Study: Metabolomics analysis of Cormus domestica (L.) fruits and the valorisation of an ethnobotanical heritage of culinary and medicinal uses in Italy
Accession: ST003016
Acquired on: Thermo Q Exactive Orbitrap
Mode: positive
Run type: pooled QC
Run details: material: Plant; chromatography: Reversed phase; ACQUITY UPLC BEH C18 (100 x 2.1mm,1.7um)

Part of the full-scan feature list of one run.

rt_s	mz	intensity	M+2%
23	105.0028	1.1e7	-
23	86.9925	3.4e7	-
24	107.0006	4.1e7	-
24	102.9701	2.6e8	1
24	101.0083	2.5e8	14
24	120.9806	1.5e8	1
24	151.0085	3.0e7	37
25	119.0188	7.6e8	14
25	133.0344	4.2e8	14
25	116.9858	3.8e8	1
25	102.9701	3.4e8	1
25	105.0032	3.3e8	15
25	84.9596	2.4e8	1
25	134.9962	1.9e8	1
25	86.9926	1.3e8	14
25	128.0191	1.3e8	14
25	147.0136	1.0e8	62
25	120.0196	9.9e7	3
25	130.9650	9.8e7	1
25	148.9755	9.7e7	1
25	142.0347	9.7e7	14
25	132.9980	8.4e7	2
25	137.0293	7.1e7	16
25	232.9990	7.0e7	27
25	125.9860	6.9e7	-
25	110.0085	5.9e7	14
25	134.0351	5.6e7	3
25	218.9833	5.5e7	24
25	216.9503	5.4e7	-
25	162.9911	5.3e7	2
25	106.0039	4.5e7	-
25	151.0449	4.0e7	16
25	123.0136	4.0e7	16
25	230.9659	3.9e7	16
25	165.0242	3.5e7	21
25	102.0090	3.3e7	3
25	143.9966	2.9e7	-
25	234.9608	2.6e7	14
25	114.9874	2.1e7	15
25	248.9765	1.9e7	14
25	247.0147	1.9e7	26
25	214.9883	1.6e7	26
25	200.9727	1.5e7	26
25	232.9278	1.5e7	-
25	158.0122	1.4e7	-
25	91.0238	1.4e7	-
25	148.0143	1.4e7	19
25	133.9988	1.2e7	32
25	143.0355	1.1e7	8
25	166.9861	1.1e7	-
25	214.9171	1.1e7	-
25	138.0301	1.1e7	-
26	320.8660	2.8e7	34
26	336.8433	1.3e7	-
26	236.9045	1.3e7	-
26	122.9243	3.3e8	15
26	290.8471	2.6e8	28
26	206.8858	1.3e8	21
26	458.7694	4.6e7	44
26	374.8082	2.9e7	38
26	274.8730	2.6e7	20
27	542.7308	4.6e7	49
27	104.1068	7.0e8	-
27	212.8515	2.2e7	-
27	174.8956	2.3e7	-
28	221.0417	2.6e9	7
28	219.0263	2.2e9	8
28	205.0680	3.3e8	1
28	279.0473	5.1e7	6
28	249.0366	4.3e7	-
28	296.0656	3.1e7	-
28	201.0156	3.1e7	6
28	233.0052	2.1e7	-
28	381.0788	1.7e8	-
28	383.0944	8.8e7	6
28	148.0601	3.2e7	-
28	543.1312	1.6e7	-
28	133.0604	1.5e7	-
28	134.0445	1.4e7	-
28	106.0496	1.4e7	-
28	115.0387	1.4e7	-
28	103.0387	1.1e7	-
28	90.0547	1.1e7	-
28	166.0529	5.3e7	4
28	146.0808	3.7e7	3
28	258.1096	2.7e7	-
28	266.1229	2.3e7	-
28	147.0760	2.0e7	-
28	130.0496	1.7e7	-
28	525.1207	1.6e7	-
28	345.1385	1.4e7	-
28	81.0333	1.3e7	-
28	285.1176	1.2e7	-
28	120.0652	1.2e7	-
29	116.0702	2.0e8	-
29	204.0863	9.1e7	1
29	363.0681	4.5e7	8
29	138.0546	1.5e7	-
29	309.1175	1.5e7	-
29	247.0808	2.3e7	-
29	229.0702	2.2e7	-
29	127.0387	3.3e8	-
29	289.0914	7.7e7	2
29	271.0807	4.5e7	-
29	307.1019	2.7e7	-
29	253.0701	1.8e7	-
29	272.1124	1.6e7	-
29	458.1859	1.6e7	-
29	259.0808	1.6e7	-
29	241.0700	1.3e7	-
29	199.0596	1.1e7	-
30	325.1127	3.8e8	-
30	85.0282	2.5e8	-
30	117.0737	6.3e7	-
30	70.0649	1.5e7	-
30	136.0615	8.2e7	-
30	229.1542	4.1e7	-
30	134.0808	2.2e7	-
30	335.0369	1.9e7	-
30	160.0965	1.6e7	-
30	146.0921	1.4e7	-
30	278.1230	1.4e7	-
30	281.0863	1.3e7	-
30	222.0967	1.2e7	-
30	205.1179	1.1e7	-
30	163.0597	9.5e7	3
30	279.0706	4.4e7	-
30	148.0600	3.7e7	-
30	268.1035	3.1e7	-
30	83.0489	2.4e7	-
30	170.0808	2.1e7	-
30	87.0438	2.1e7	-
30	241.1541	1.9e7	-
30	223.0595	1.8e7	-
30	261.0365	1.6e7	-
30	206.1019	1.2e7	-
31	183.0860	8.0e8	1
31	85.0282	3.1e8	-
31	129.0543	2.5e8	1
31	165.0755	2.2e8	1
31	147.0649	1.5e8	1
31	111.0438	1.0e8	-
31	128.0703	9.5e7	-
31	130.0860	8.2e7	-
31	326.1157	4.9e7	-
31	109.0282	4.8e7	-
31	128.0420	3.0e7	-
31	174.0757	2.4e7	-
31	188.0913	1.4e7	-
31	145.0493	3.3e8	1
31	347.0942	1.3e7	-
31	342.1389	4.0e7	3
31	81.0333	1.6e7	-
31	367.1204	1.3e7	-
31	127.0387	4.5e8	-
31	205.0680	2.8e8	1
31	98.9839	3.9e7	-
32	203.0523	4.4e8	1
32	85.0282	3.1e8	-
32	97.0283	1.7e8	-
32	99.0439	9.8e7	-
32	365.1049	9.6e7	3
32	118.0860	8.9e7	-
32	117.0544	6.6e7	-
32	115.0388	4.0e7	-
32	159.0648	2.7e7	-
32	383.1152	2.0e7	-
32	226.1280	1.9e7	-
32	133.0492	1.7e7	-
32	141.0543	1.4e7	-
32	101.0595	1.3e7	-
32	180.0863	1.1e8	1
32	198.0969	8.1e7	1
32	360.1494	3.3e7	3
32	161.0441	1.5e7	-
32	179.0547	1.4e7	-
32	103.0388	3.1e7	-
32	319.0631	3.1e7	2
32	193.0703	1.8e7	-
32	143.0336	1.4e7	-
32	233.0626	1.2e7	-
32	113.0231	1.2e7	-
33	209.1017	2.5e7	-
33	314.1077	2.8e7	3
35	157.0105	1.1e8	-
35	89.0231	1.9e7	-
35	89.0595	1.9e7	-
35	217.0676	1.2e7	-
35	143.0336	1.1e7	-
36	145.0493	1.5e8	-
36	210.0968	1.0e7	-
37	85.0282	1.6e8	-
37	99.0439	3.9e7	-
40	229.1543	1.2e7	-
41	222.0604	1.1e7	-
41	227.0158	1.2e7	-
43	215.0160	1.1e8	-
43	210.0606	4.4e7	1
43	129.0180	3.1e7	-
43	139.0024	1.8e7	-
43	147.0285	1.7e7	-
43	162.0580	1.6e7	-
43	175.0234	1.3e7	-
43	170.0809	1.2e7	-
46	127.0388	9.2e7	-
48	231.0838	5.2e7	-
48	127.0388	9.3e7	-
49	205.0679	1.5e7	-
51	145.0494	5.8e7	-
52	85.0283	6.2e7	-
53	115.0388	1.2e7	-
55	268.1038	1.2e7	-
56	171.0262	3.1e7	-
57	127.0388	6.6e7	-
57	145.0494	4.5e7	-
58	132.1017	4.2e7	-
59	127.0388	6.6e7	-
59	85.0283	4.6e7	-
59	145.0494	4.6e7	-
62	113.0572	2.1e7	-
62	155.0827	1.3e7	-
62	73.0647	2.6e7	-
62	229.0681	1.9e7	-
62	189.0756	1.5e7	-
63	132.1017	7.3e7	-
64	145.0494	4.4e7	-
64	132.1017	9.3e7	-
64	86.0963	1.1e7	-
66	145.0494	4.2e7	-
66	85.0283	3.8e7	-
66	127.0388	6.0e7	-
67	315.1048	2.2e7	2
68	131.0701	1.4e7	2
70	127.0388	5.7e7	-
70	145.0494	3.9e7	-
73	145.0494	3.6e7	-
74	85.0283	3.6e7	-
75	127.0388	5.4e7	-
78	275.1100	2.0e7	1
79	145.0494	3.4e7	-
81	131.0337	1.6e7	-
82	85.0283	3.1e7	-
82	127.0388	4.7e7	-
84	145.0494	3.2e7	-
84	127.0388	5.0e7	-
85	127.0388	4.6e7	-
85	145.0494	3.1e7	-
85	273.0580	2.0e7	-
87	122.0963	2.9e7	-
88	145.0494	3.0e7	-
92	122.0963	6.3e7	-
92	127.0388	4.5e7	-
94	122.0963	7.2e7	-
97	145.0494	2.8e7	-
98	85.0283	2.8e7	-
99	145.0494	2.6e7	-
102	145.0494	2.6e7	-
102	127.0388	3.7e7	-
107	127.0388	3.8e7	-
107	145.0494	2.6e7	-
117	166.0861	2.9e7	-
121	85.0283	2.1e7	-
125	145.0494	2.3e7	-
127	85.0283	2.1e7	-
131	85.0283	2.1e7	-
135	127.0388	3.2e7	-
135	145.0494	2.1e7	-
137	127.0389	3.1e7	-
139	85.0283	1.9e7	-
150	185.0420	3.9e7	-
151	127.0389	2.8e7	-
155	127.0389	2.5e7	-
167	163.0387	1.0e8	-
168	152.1068	1.1e7	-
169	163.0388	2.8e8	-
170	353.0865	1.1e7	-
174	163.0387	2.7e8	-
175	163.0387	4.0e8	1
175	355.1022	3.5e8	3
175	377.0842	5.7e7	3
175	195.0651	3.8e7	-
175	181.0493	2.0e7	-
175	731.1790	1.4e7	10
175	135.0439	1.3e7	-
187	181.0834	1.7e7	-
190	209.0784	2.1e7	-
190	169.0858	1.8e7	-
193	205.0971	6.0e7	1
193	188.0706	3.1e7	-
200	197.0784	1.5e7	-
200	155.1541	1.5e7	-
200	127.1116	1.5e7	-
202	185.1148	5.3e7	1
202	145.1222	2.0e7	-
202	163.1327	1.3e7	-
202	109.1011	1.6e7	-
205	114.0913	2.3e7	-
208	147.0439	1.5e7	-
211	147.0439	3.1e7	-
211	339.1075	1.8e7	3
211	361.0892	1.2e7	3
215	116.9858	1.1e7	-
216	232.1542	1.1e7	-
217	209.0784	2.8e7	1
217	169.0858	1.9e7	-
217	204.1230	1.1e7	-
217	337.1256	1.4e7	2
217	116.9858	1.1e7	-
219	195.0627	1.6e7	-
220	116.9858	1.1e7	-
222	169.0494	2.9e7	1
223	130.1589	2.7e7	-
225	130.1589	4.8e7	-
227	355.1023	2.0e7	3
227	163.0388	1.4e7	-
227	377.0840	1.2e7	3
229	116.9858	1.1e7	-
229	167.0702	2.8e7	-
229	351.1049	1.3e7	-
232	197.0784	4.1e7	1
232	116.9858	1.1e7	-
233	177.0544	1.1e7	-
235	116.9858	1.2e7	-
236	138.0912	2.6e7	-
236	267.1202	1.4e7	-
237	163.0387	4.3e7	-
238	355.1024	4.4e7	3
238	377.0842	2.5e7	3
238	163.0388	6.6e7	-
239	349.0892	1.4e7	3
240	185.0807	1.2e7	-
241	480.1474	2.1e7	4
241	116.9858	1.2e7	-
242	267.1202	1.3e7	-
242	455.1521	1.4e7	4
245	231.1128	5.1e7	1
246	116.9858	1.3e7	-
248	169.0858	1.9e7	-
250	116.9858	1.2e7	-
251	191.0678	2.2e7	-
251	267.1203	2.0e7	-
252	389.1779	1.3e7	3
253	193.0835	3.7e7	-
253	111.0804	1.8e7	-
253	163.0388	3.2e7	-
254	211.0939	1.4e7	-
255	291.0863	1.8e7	1
256	227.1253	3.8e7	1
259	289.0706	1.7e7	2
259	193.0835	3.1e7	-
260	116.9858	1.4e7	-
260	111.0804	1.1e7	-
262	227.1252	1.8e7	-
262	153.0545	1.1e7	-
263	295.1152	1.3e7	-
263	116.9858	1.4e7	-
264	441.1730	2.8e7	4
264	257.1382	1.1e7	-
265	267.1203	2.6e7	1
265	185.1145	1.2e7	2
267	269.1358	1.1e7	-
267	231.1127	1.5e7	-
268	420.1862	1.3e7	4
268	425.1417	2.7e7	3
270	116.9858	1.4e7	-
272	116.9858	1.5e7	-
274	271.1153	2.2e7	1
275	283.1152	1.5e7	2
276	116.9858	1.4e7	-
277	116.9858	1.6e7	-
279	409.1830	1.4e7	-
279	207.1379	2.3e7	-
279	227.1253	5.0e7	1
281	271.1152	2.6e7	1
281	283.1151	1.2e7	-
283	116.9858	1.6e7	-
286	375.1988	1.7e7	3
287	116.9858	1.6e7	-
289	116.9858	1.6e7	-
289	169.0858	1.4e7	-
289	283.1151	1.3e7	-
293	251.1253	1.7e7	-
297	116.9858	1.7e7	-
298	237.1573	3.8e7	1
298	215.1754	3.2e7	1
299	271.1152	2.2e7	-
300	405.1728	1.3e7	3
302	291.0975	2.7e7	-
302	313.0793	1.2e7	-
303	371.1675	3.1e7	3
304	116.9858	1.7e7	-
306	434.2018	1.2e7	3
306	439.1572	2.2e7	4
306	236.1128	1.9e7	-
306	241.0682	5.7e7	-
306	159.0651	2.8e7	1
307	116.9858	1.7e7	-
310	271.1151	1.9e7	1
313	369.1518	2.2e7	2
315	116.9858	1.7e7	-
